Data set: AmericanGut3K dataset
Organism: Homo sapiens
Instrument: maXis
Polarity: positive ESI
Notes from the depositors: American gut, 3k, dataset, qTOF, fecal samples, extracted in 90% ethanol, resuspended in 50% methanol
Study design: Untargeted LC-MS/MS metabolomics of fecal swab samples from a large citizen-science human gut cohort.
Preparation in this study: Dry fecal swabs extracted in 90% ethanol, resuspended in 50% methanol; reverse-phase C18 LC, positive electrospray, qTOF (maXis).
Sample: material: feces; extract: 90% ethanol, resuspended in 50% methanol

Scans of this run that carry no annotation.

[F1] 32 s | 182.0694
[119.0482 11]
[120.0519 4]
[123.0434 27]
[136.0748 100]
[147.0427 13]
[159.9667 4]
[165.0544 72]
[166.0569 3]

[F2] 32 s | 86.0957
[86.0386 12]
[86.0596 5]
[86.0949 100]

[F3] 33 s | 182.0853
[91.0550 4]
[97.9673 4]
[119.0488 12]
[123.0434 27]
[136.0749 100]
[147.0424 12]
[165.0536 66]
[166.0569 6]

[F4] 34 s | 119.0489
[91.0510 99]
[119.0469 100]

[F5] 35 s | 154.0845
[106.9948 24]
[109.0278 27]
[110.0337 100]
[116.9307 19]
[130.0162 21]
[131.9745 19]
[136.0161 17]
[154.0820 69]

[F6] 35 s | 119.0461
[91.0456 33]
[114.9994 23]
[119.0479 100]

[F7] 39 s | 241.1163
[87.0441 3]
[99.0880 3]
[123.0385 3]
[133.0829 3]
[140.9969 3]
[146.9890 4]
[148.0039 2]
[150.0556 3]
[160.0986 3]
[165.1014 18]
[166.1079 3]
[169.9227 2]
[179.1174 7]
[187.0116 3]
[195.1125 21]
[195.9053 2]
[196.0850 2]
[196.1104 2]
[198.0040 3]
[213.0808 3]
[223.9729 2]
[225.0861 3]
[225.1191 2]
[241.1200 100]

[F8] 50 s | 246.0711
[86.0940 7]
[125.0064 9]
[126.0121 100]
[127.0129 15]
[128.0138 10]
[143.9955 7]
[144.0187 14]
[145.0224 10]
[146.9740 8]
[152.0299 6]
[154.0124 8]
[176.0136 6]
[179.9681 8]
[181.1323 9]
[181.9315 8]
[184.1385 6]
[195.0378 6]
[198.0312 14]
[203.0110 6]
[204.9766 6]
[205.0822 7]
[208.9467 6]
[213.0623 6]
[214.0490 6]
[227.0565 26]
[227.9321 7]
[228.0697 10]
[246.0742 9]

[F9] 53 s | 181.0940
[95.9728 16]
[97.9711 6]
[111.9707 6]
[121.0611 10]
[123.0414 9]
[123.9845 8]
[137.0705 6]
[141.9495 9]
[145.0165 7]
[150.0502 6]
[153.9057 4]
[157.9741 6]
[159.9688 23]
[163.0858 32]
[167.0405 11]
[174.9828 9]
[181.0963 100]

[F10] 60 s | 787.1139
[167.9368 3]
[288.9341 3]
[349.9738 3]
[393.9739 4]
[475.9968 5]
[477.9852 5]
[540.0046 11]
[558.0086 3]
[622.0315 100]
[623.0388 10]
[624.0112 4]

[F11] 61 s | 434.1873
[114.1495 13]
[167.0108 6]
[169.0974 6]
[174.0609 7]
[182.1331 7]
[196.0677 9]
[223.0204 6]
[239.1103 6]
[242.8976 6]
[254.1661 5]
[266.0949 6]
[267.0182 9]
[272.1225 7]
[276.0795 5]
[294.0715 6]
[334.9789 7]
[352.1500 7]
[367.1879 10]
[374.9462 10]
[387.9186 9]
[392.8326 8]
[398.9979 8]
[413.0340 6]
[418.1774 8]
[421.3103 6]
[421.8656 8]
[432.1873 10]
[434.1914 100]

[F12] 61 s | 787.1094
[211.0620 4]
[245.9333 4]
[329.9619 4]
[331.9541 8]
[350.9534 3]
[358.9930 3]
[477.9977 3]
[540.0002 16]
[621.9410 4]
[622.0289 100]
[622.6622 5]
[623.0263 17]
[624.0311 4]

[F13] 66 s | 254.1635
[125.0732 15]
[126.0701 4]
[133.0692 4]
[140.1404 4]
[159.0028 5]
[167.1151 12]
[194.1282 17]
[195.1132 100]
[196.1164 14]
[230.0478 5]
[234.9608 6]
[237.1327 10]
[237.2275 4]
[254.1599 85]

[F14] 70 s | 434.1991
[164.9980 71]
[169.0988 94]
[187.0906 79]
[198.1557 82]
[226.0650 68]
[240.1456 50]
[241.0110 79]
[257.1979 59]
[272.1347 74]
[278.1070 56]
[313.1638 94]
[328.8658 91]
[328.9030 77]
[339.0080 82]
[347.9936 59]
[356.9508 47]
[377.0090 50]
[378.1532 59]
[383.0474 100]
[390.0405 79]
[391.0205 91]
[393.9828 62]
[408.7257 65]
[408.8696 79]
[413.9796 68]

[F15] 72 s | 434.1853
[142.0519 5]
[174.0090 6]
[191.0298 6]
[209.9672 6]
[230.1148 9]
[249.0645 9]
[257.1803 6]
[284.8839 5]
[288.9811 6]
[289.0730 6]
[305.0295 7]
[306.1332 10]
[320.1093 5]
[348.1547 11]
[366.9018 8]
[370.9789 6]
[378.1648 10]
[381.4709 6]
[382.3103 9]
[392.1880 6]
[396.1782 12]
[397.1740 5]
[412.0351 6]
[417.1550 5]
[417.1838 7]
[431.2596 5]
[432.2118 6]
[434.1863 100]

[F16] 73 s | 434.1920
[84.0786 7]
[101.1063 6]
[116.0696 6]
[127.0820 6]
[139.1220 9]
[141.1055 6]
[159.0611 6]
[169.0979 10]
[172.0695 6]
[178.0008 5]
[191.9299 7]
[196.0223 6]
[201.0673 8]
[224.0688 6]
[239.0175 4]
[240.1695 6]
[254.1807 9]
[281.2001 5]
[304.1100 6]
[350.1629 7]
[389.1569 5]
[390.9857 5]
[392.1772 11]
[395.3109 5]
[412.8867 4]
[428.0979 7]
[432.2415 9]
[434.1902 100]

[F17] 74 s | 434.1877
[145.0448 6]
[159.0659 4]
[169.0961 5]
[201.0716 6]
[208.1036 4]
[252.0757 4]
[266.1000 4]
[269.9588 5]
[289.1640 8]
[292.0590 4]
[314.8505 4]
[321.1077 6]
[323.1516 4]
[335.1174 5]
[339.0528 5]
[346.9550 4]
[348.1497 5]
[349.1651 9]
[350.2252 6]
[367.6816 5]
[368.9337 8]
[382.0164 4]
[388.1477 4]
[399.0087 6]
[414.2352 4]
[418.1406 6]
[419.8715 4]
[434.1868 100]

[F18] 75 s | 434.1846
[110.0581 10]
[137.0962 8]
[141.0020 7]
[141.1019 7]
[159.0633 10]
[169.0970 16]
[177.0658 7]
[189.0198 10]
[201.0653 14]
[213.0811 8]
[215.0800 10]
[232.0664 8]
[235.0535 14]
[239.8678 7]
[246.9500 12]
[283.9378 8]
[291.1418 12]
[294.3488 11]
[299.1227 7]
[323.1574 12]
[336.3922 7]
[336.9395 7]
[355.1829 7]
[389.1696 11]
[392.1706 8]
[403.9072 11]
[432.4669 12]
[434.1893 100]

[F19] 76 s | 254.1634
[113.0899 4]
[122.0941 3]
[125.0683 4]
[154.8934 4]
[166.1394 8]
[167.1188 26]
[167.9982 6]
[194.1265 10]
[194.2401 3]
[195.1129 100]
[196.1172 11]
[197.1197 4]
[227.9068 4]
[231.0335 5]
[231.9200 4]
[234.9426 8]
[237.1328 5]
[240.9410 4]

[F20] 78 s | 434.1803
[112.1012 100]
[152.0918 50]
[169.0983 63]
[176.1009 58]
[183.1135 60]
[184.1192 63]
[212.1131 52]
[219.1357 58]
[219.7462 52]
[232.1127 52]
[240.1771 95]
[254.9053 55]
[257.1893 85]
[259.0334 65]
[301.8690 52]
[316.9660 83]
[322.9986 65]
[347.1893 90]
[352.8315 88]
[355.9735 55]
[357.0823 75]
[373.9627 68]
[374.1595 48]
[388.1185 90]
[394.1727 52]
[414.8363 48]
[416.1499 55]
[416.1728 65]

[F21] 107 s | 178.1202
[91.0531 27]
[119.0491 38]
[130.9571 8]
[135.9438 6]
[150.0119 10]
[158.9645 5]
[167.0136 7]
[178.1227 100]

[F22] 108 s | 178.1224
[115.9827 6]
[119.0010 8]
[119.0462 10]
[128.9501 7]
[131.9934 5]
[135.9330 8]
[178.1243 100]

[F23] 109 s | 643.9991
[184.9621 79]
[210.9176 66]
[270.8659 58]
[294.9358 84]
[331.0001 45]
[351.9668 100]
[354.9466 58]
[359.8995 68]
[392.8527 47]
[401.7759 45]
[402.8369 42]
[463.8388 84]
[479.7410 53]
[499.9018 55]
[506.9627 74]
[531.8041 47]
[546.6454 66]
[574.0582 42]
[635.9659 58]
[640.9956 66]
[641.5060 53]
[642.0226 71]

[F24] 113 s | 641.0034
[175.0428 60]
[215.0690 34]
[234.8861 64]
[255.0130 47]
[260.0487 45]
[260.8930 45]
[290.9233 45]
[291.0427 38]
[338.1972 40]
[393.0028 77]
[433.8894 38]
[455.9691 47]
[461.9485 34]
[494.0938 49]
[498.0133 38]
[503.7942 38]
[561.9855 43]
[598.3581 64]
[602.0252 57]
[622.0272 55]
[623.0289 45]
[640.9966 100]

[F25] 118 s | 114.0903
[90.9474 10]
[114.0905 100]

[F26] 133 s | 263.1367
[124.9899 3]
[126.9713 3]
[169.1194 3]
[187.0954 3]
[187.1483 3]
[218.8385 7]
[234.9493 3]
[236.1343 6]
[242.9370 4]
[244.9369 3]
[261.1286 100]
[263.1345 60]

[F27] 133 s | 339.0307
[126.9887 10]
[139.9990 10]
[140.0680 9]
[144.0316 10]
[155.0369 100]
[161.0789 8]
[173.0932 9]
[176.0320 9]
[177.0483 12]
[189.0235 30]
[206.0522 8]
[207.0493 8]
[214.0584 15]
[233.0787 12]
[239.0749 8]
[242.0511 18]
[260.0593 34]
[261.0657 9]
[265.0946 16]
[276.1335 8]
[283.1511 9]
[291.0761 17]
[311.9431 8]
[320.1177 8]
[322.0160 18]
[337.0957 8]
[337.1540 14]
[337.1960 10]

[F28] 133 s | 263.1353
[86.0961 4]
[154.0955 4]
[163.1460 5]
[167.9612 3]
[191.0311 5]
[200.9382 4]
[243.7723 3]
[244.9390 4]
[261.1322 100]
[263.1365 34]

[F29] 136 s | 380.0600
[113.0137 28]
[114.0936 6]
[133.0058 8]
[138.0104 13]
[155.0387 100]
[156.0296 6]
[157.0293 7]
[158.8956 7]
[171.9996 8]
[173.0185 8]
[184.1220 7]
[189.0265 53]
[214.1337 9]
[217.9801 6]
[243.9399 6]
[248.0986 7]
[259.0779 19]
[260.0815 7]
[274.9323 8]
[308.6708 7]
[340.0133 7]
[346.9518 9]
[356.9376 7]
[357.6998 7]
[361.0892 6]
[363.0341 6]
[378.2035 6]
[380.0645 75]

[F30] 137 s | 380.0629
[138.0110 15]
[140.9935 7]
[141.0210 7]
[155.0380 34]
[156.0453 16]
[157.0382 7]
[188.8425 11]
[189.0253 19]
[189.0648 10]
[209.0197 11]
[212.9398 8]
[213.0316 8]
[243.0054 9]
[259.0808 17]
[284.0635 22]
[293.0716 9]
[317.0525 7]
[321.0370 24]
[323.0157 10]
[335.3721 9]
[336.0167 8]
[337.1619 11]
[355.0782 9]
[355.2255 8]
[362.1183 8]
[376.1215 8]
[378.0793 8]
[380.0637 100]
